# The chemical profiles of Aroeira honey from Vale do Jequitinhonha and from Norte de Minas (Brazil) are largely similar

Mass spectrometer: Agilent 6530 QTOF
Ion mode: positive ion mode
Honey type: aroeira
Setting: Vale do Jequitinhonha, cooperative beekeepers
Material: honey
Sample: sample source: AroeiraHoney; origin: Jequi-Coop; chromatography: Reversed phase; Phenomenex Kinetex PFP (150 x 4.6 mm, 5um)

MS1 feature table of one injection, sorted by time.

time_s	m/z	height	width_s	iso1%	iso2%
150	100.048	1.0e3	5	-	-
150	403.124	3.9e3	5	-	-
150	246.098	3.7e3	6	-	-
150	901.281	3.4e3	5	46	-
150	740.228	2.4e3	5	-	-
150	421.134	2.2e3	4	-	-
150	351.107	1.9e3	4	-	-
150	131.049	1.8e3	4	-	-
150	344.145	1.2e3	6	-	-
150	351.060	1.2e3	4	-	-
151	116.108	3.8e3	5	-	-
151	126.055	1.7e3	16	-	-
151	213.079	1.7e3	3	-	-
151	828.297	1.1e3	4	-	-
151	883.270	9.7e2	3	-	-
152	666.245	3.7e3	9	29	-
152	276.108	2.9e3	5	-	-
152	121.062	2.0e3	3	-	-
152	797.232	1.4e3	6	-	-
152	1163.352	9.4e2	3	-	-
152	296.134	3.3e3	6	-	-
152	1481.461	1.6e3	4	-	-
152	688.183	1.5e3	7	-	-
153	1157.360	3.8e3	5	47	-
153	1319.411	2.5e3	5	47	35
153	349.129	1.8e3	5	-	-
153	102.082	1.8e3	3	-	-
153	361.081	2.0e3	3	-	-
153	319.130	1.4e3	4	-	-
153	937.264	1.3e3	6	-	-
153	280.138	1.2e3	3	-	-
153	1334.911	1.2e3	5	-	-
153	1177.354	9.6e2	6	-	-
153	1337.419	9.5e2	7	-	-
154	522.202	3.5e3	11	-	-
154	329.106	2.4e3	4	-	-
154	444.168	1.8e3	7	-	-
154	849.248	1.7e3	7	-	-
154	250.127	1.4e3	8	-	-
154	242.104	1.1e3	3	-	-
154	1172.359	1.0e3	5	115	-
154	871.250	3.3e3	4	-	-
154	338.156	3.3e3	5	-	-
154	767.230	2.5e3	7	55	-
154	245.063	2.3e3	6	-	-
154	848.255	2.2e3	7	62	-
154	355.108	1.8e3	4	-	-
154	1015.299	1.5e3	6	-	-
154	143.021	1.5e3	5	-	-
154	1091.329	1.4e3	9	114	-
154	856.240	1.3e3	7	-	-
154	350.089	1.2e3	3	-	-
154	939.792	1.2e3	7	-	-
154	1010.808	1.1e3	8	124	-
154	190.102	1.0e3	5	-	-
154	229.030	1.0e3	5	-	-
154	369.079	9.4e2	3	-	-
155	687.212	3.8e3	3	50	-
155	210.076	3.7e3	4	-	-
155	622.168	3.6e3	3	45	-
155	228.088	3.3e3	4	-	-
155	739.160	2.8e3	4	42	-
155	606.191	2.6e3	5	61	-
155	166.055	2.6e3	5	-	-
155	379.122	2.5e3	5	-	-
155	121.052	2.5e3	4	-	-
155	929.280	2.4e3	6	61	-
155	307.012	2.4e3	4	-	-
155	320.145	2.1e3	5	-	-
155	290.161	2.0e3	10	-	-
155	166.086	1.8e3	3	-	-
155	124.998	1.6e3	4	-	-
155	930.297	1.6e3	10	-	-
155	302.135	1.6e3	5	-	-
155	694.196	1.4e3	8	-	-
155	1181.363	1.4e3	6	118	-
155	295.009	1.3e3	3	-	-
155	254.114	1.3e3	5	-	-
155	301.049	1.3e3	3	-	-
155	677.195	1.2e3	4	-	-
155	531.141	1.2e3	11	-	-
155	428.177	1.1e3	7	-	-
155	549.144	9.4e2	3	-	-
155	185.041	3.7e3	5	-	-
155	1019.310	3.4e3	7	79	-
155	1100.339	2.7e3	6	70	-
155	397.044	2.7e3	5	-	-
155	947.282	2.6e3	4	57	-
155	853.253	2.5e3	7	-	-
155	184.071	2.1e3	7	-	-
155	1010.305	1.8e3	5	-	-
155	298.104	1.5e3	3	-	-
155	191.541	1.5e3	4	-	-
155	440.177	1.3e3	10	-	-
155	469.062	1.1e3	3	-	-
156	416.167	3.5e3	4	-	-
156	532.638	2.6e3	10	-	-
156	129.067	2.4e3	2	-	-
156	939.290	2.3e3	5	-	-
156	526.147	2.0e3	7	-	-
